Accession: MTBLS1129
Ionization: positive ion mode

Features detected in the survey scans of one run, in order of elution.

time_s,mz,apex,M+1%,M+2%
636,387.773,8.6e3,-,-
636,401.283,8.3e3,-,-
636,438.796,8.1e3,-,-
636,738.526,7.9e3,-,-
636,613.548,6.8e3,-,-
636,522.353,6.4e3,-,-
636,345.208,6.2e3,-,-
636,475.216,5.3e3,-,-
636,653.544,5.3e3,-,-
636,437.737,4.6e3,-,-
637,700.527,2.3e4,52,-
637,100.956,2.1e4,-,-
637,577.518,2.0e4,39,-
637,408.767,1.6e4,30,-
637,407.758,1.5e4,50,-
637,242.913,1.5e4,-,-
637,370.749,1.5e4,-,-
637,143.980,1.5e4,-,-
637,605.553,1.4e4,41,-
637,730.581,1.2e4,-,-
637,339.288,1.0e4,-,-
637,347.817,9.3e3,-,-
637,625.515,7.5e3,-,-
637,476.307,7.3e3,-,-
637,390.775,7.2e3,-,-
637,384.266,7.0e3,-,-
637,601.517,6.8e3,-,-
637,370.246,6.6e3,-,-
637,599.502,6.3e3,-,-
637,456.763,4.6e3,-,-
637,462.821,4.4e3,-,-
637,484.284,4.3e3,-,-
637,299.889,1.0e4,-,-
637,265.900,8.5e3,-,-
637,381.739,8.5e3,-,-
637,380.270,8.0e3,-,-
637,925.500,6.4e3,-,-
637,394.752,6.2e3,-,-
637,327.205,5.6e3,-,-
637,335.164,5.2e3,-,-
